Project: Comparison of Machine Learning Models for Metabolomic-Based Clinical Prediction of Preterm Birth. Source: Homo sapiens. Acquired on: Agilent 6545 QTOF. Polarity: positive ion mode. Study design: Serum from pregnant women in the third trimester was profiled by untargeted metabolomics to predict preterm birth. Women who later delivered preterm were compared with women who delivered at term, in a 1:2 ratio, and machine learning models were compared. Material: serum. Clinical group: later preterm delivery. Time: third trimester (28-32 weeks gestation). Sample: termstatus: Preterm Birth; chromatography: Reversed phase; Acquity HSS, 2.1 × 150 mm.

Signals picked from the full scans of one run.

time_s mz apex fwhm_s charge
575 622.419 7.4e2 11 -
575 117.959 3.6e2 15 -
575 291.647 5.1e2 4 -
575 544.338 1.2e3 5 1
575 482.323 6.4e2 5 -
576 458.812 1.0e3 12 2
576 383.166 5.9e2 5 -
576 566.320 4.0e2 4 -
576 622.389 9.4e2 11 -
576 186.981 3.3e2 3 -
576 347.161 1.1e3 3 -
576 450.298 4.2e2 12 -
576 168.578 3.8e2 2 -
577 92.006 3.2e2 3 -
577 481.276 3.4e2 2 -
577 311.145 3.3e2 10 -
578 284.331 6.9e2 15 -
578 526.303 8.8e2 8 -
578 313.096 4.7e2 3 -
578 335.218 3.7e2 3 -
578 247.167 3.4e2 4 -
578 436.799 1.0e3 13 -
578 440.279 5.0e2 11 -
579 453.245 1.8e3 3 1
579 600.376 1.2e3 13 2
579 500.273 9.5e2 4 -
579 179.106 8.4e2 3 -
579 258.623 6.3e2 3 -
579 605.385 4.9e2 5 -
579 235.168 3.6e2 4 -
579 291.231 1.2e3 3 -
579 123.044 4.1e2 2 -
579 363.177 3.8e2 2 -
579 485.309 3.6e2 5 -
579 597.898 5.4e2 13 2
579 855.563 5.4e2 13 -
580 437.300 4.8e2 12 -
580 140.952 3.9e2 10 -
580 502.292 1.6e3 4 1
580 428.285 3.5e2 10 -
581 578.392 7.8e2 9 -
581 524.273 5.3e2 3 -
581 111.020 4.1e2 16 -
581 78.999 3.1e2 2 -
581 271.137 5.0e2 6 -
581 572.435 4.5e2 12 -
581 270.623 3.3e2 2 -
582 578.864 9.7e2 13 -
582 575.885 5.9e2 13 2
582 347.218 5.6e2 7 -
582 200.201 8.5e2 4 -
582 293.149 3.5e2 3 -
582 358.367 3.3e2 3 -
583 578.363 1.5e3 12 1
583 568.337 9.2e2 5 1
583 812.540 3.4e2 9 -
583 288.633 1.5e3 6 2
583 539.312 1.4e3 4 2
583 604.290 8.7e2 6 1
583 619.256 4.8e2 5 -
583 548.299 3.1e2 2 -
584 287.633 8.1e2 5 2
584 610.307 7.8e2 4 -
584 281.644 3.4e2 2 -
584 140.068 1.7e3 5 -
584 417.765 1.1e3 14 -
584 287.131 1.0e3 6 -
584 627.298 6.8e2 4 -
584 590.321 5.1e2 4 -
584 621.280 3.8e2 3 -
584 271.657 3.6e2 4 -
584 600.278 3.5e2 3 -
584 289.631 6.3e2 5 -
584 299.218 5.5e2 5 -
584 550.302 3.1e2 1 -
585 551.312 5.1e2 3 -
585 554.373 4.4e2 14 -
585 811.536 9.4e2 11 -
585 414.786 7.6e2 12 2
585 418.266 3.5e2 7 -
585 335.218 3.1e2 4 -
585 347.181 6.0e2 5 -
585 557.352 4.4e2 12 -
586 368.194 5.2e2 3 -
586 255.175 4.6e2 3 -
587 236.221 4.8e2 3 -
587 314.341 4.1e2 8 -
587 406.272 3.4e2 8 -
587 219.196 9.2e2 4 -
587 69.994 1.7e3 225 -
587 326.377 1.5e3 5 1
587 307.166 1.0e3 3 -
587 553.872 9.2e2 13 -
587 291.193 6.4e2 7 -
587 377.172 3.5e2 6 -
588 327.214 5.2e2 2 -
588 325.176 4.1e2 3 -
588 471.287 4.0e2 9 -
588 412.274 3.8e2 3 -
588 528.409 3.7e2 9 -
